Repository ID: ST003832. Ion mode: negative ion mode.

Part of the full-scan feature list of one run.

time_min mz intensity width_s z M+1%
0.16 94.981 1.7e6 17 - -
0.42 94.981 1.6e6 6 - -
0.63 94.981 1.6e6 9 - -
0.81 94.981 1.6e6 6 - -
1.46 885.558 1.9e6 11 1 52
1.46 788.552 8.6e5 9 1 49
1.48 654.306 1.1e6 12 1 31
1.48 766.548 7.3e5 44 1 48
1.58 846.596 8.8e5 50 - -
1.61 255.234 3.8e6 20 1 18
1.61 283.265 2.6e6 21 1 19
1.61 374.246 2.2e6 18 1 23
1.61 820.577 1.4e6 45 1 47
1.61 792.546 6.8e5 44 1 47
1.98 135.030 7.2e5 20 - -
2.11 157.124 8.7e5 44 1 11
2.16 192.049 1.3e6 35 1 11
2.16 143.108 6.7e5 34 1 8
2.16 129.092 5.7e5 9 - -
2.18 333.092 1.2e6 33 1 17
2.19 242.177 6.8e5 23 1 13
2.29 135.030 6.7e5 8 - -
2.37 421.081 1.6e6 17 1 15
2.37 405.086 1.1e6 18 1 15
2.37 135.030 6.9e5 9 - -
2.44 115.077 8.2e5 34 1 6
2.51 483.117 1.1e7 46 1 19
2.51 482.121 2.7e6 44 - -
2.54 135.030 6.9e5 28 - -
2.70 450.095 1.0e6 38 - -
2.70 452.095 7.2e5 38 - -
2.74 451.091 4.0e6 43 - -
2.74 467.086 9.0e5 29 1 17
2.75 204.052 6.5e5 32 1 7
2.77 144.031 1.9e6 14 1 6
2.77 84.009 9.7e5 32 - -
2.90 111.009 6.4e5 12 - -
2.90 391.070 6.4e5 43 1 16
2.93 423.096 3.0e6 23 1 17
2.93 422.100 7.4e5 23 - -
2.98 205.036 1.8e6 27 1 8
2.98 161.046 8.6e5 24 1 7
3.00 135.030 6.5e5 6 - -
3.08 259.046 1.6e6 18 - -
3.18 89.025 2.7e6 9 1 3
3.18 161.010 1.8e6 11 1 6
3.23 135.030 2.2e6 30 - -
3.28 89.025 3.0e6 32 - -
3.28 379.070 9.3e5 23 - -
3.28 335.080 7.5e5 13 1 13
3.31 111.009 9.5e5 24 - -
3.36 115.004 1.3e6 38 - -
3.38 145.015 8.7e6 35 - -
3.38 203.020 3.9e6 24 1 7
3.38 407.065 8.1e5 18 1 14
3.43 99.009 1.3e6 67 - -
3.71 111.009 1.3e6 38 - -
3.71 85.030 6.4e5 24 - -
3.76 75.009 2.9e6 6 - -
3.76 103.004 2.3e6 6 - -
3.81 75.009 7.9e6 6 - -
3.89 75.009 9.8e6 5 - -
3.89 103.004 5.7e6 8 - -
3.91 89.025 1.7e6 9 - -
3.91 749.145 1.2e6 18 1 24
3.91 748.148 5.8e5 16 - -
3.94 178.051 1.3e6 17 - -
3.96 469.102 1.1e7 45 1 17
3.96 451.091 3.2e6 46 1 18
3.96 468.105 2.5e6 45 - -
3.96 450.095 8.4e5 46 - -
4.01 75.009 1.7e7 6 - -
4.04 103.004 9.2e6 9 - -
4.04 89.025 4.6e6 7 - -
4.04 362.079 2.1e6 43 - -
4.09 75.009 1.7e7 6 1 2
4.09 363.075 8.4e6 43 1 14
4.11 99.009 1.4e6 10 - -
4.13 103.004 9.5e6 9 1 3
4.13 277.021 1.3e6 27 1 10
4.16 75.009 1.7e7 7 - -
4.18 71.014 2.5e6 12 - -
4.21 89.025 1.3e7 10 - -
4.21 407.065 1.4e6 33 1 15
4.23 175.025 1.1e6 16 - -
4.26 75.009 1.4e7 6 - -
4.26 161.009 2.6e6 13 - -
4.26 135.030 1.7e6 9 - -
4.30 411.043 2.2e6 29 - -
4.30 287.041 7.8e5 33 - -
4.31 89.025 1.7e7 10 - -
4.31 99.009 1.6e6 9 - -
4.36 149.046 5.8e6 21 1 6
4.36 71.014 3.8e6 10 - -
4.38 379.016 2.6e6 22 1 14
4.38 222.034 1.3e6 36 1 21
4.38 389.018 8.5e5 28 - -
4.38 115.004 7.7e5 13 - -
4.38 218.104 6.4e5 46 1 10
4.41 117.019 2.3e7 36 1 5
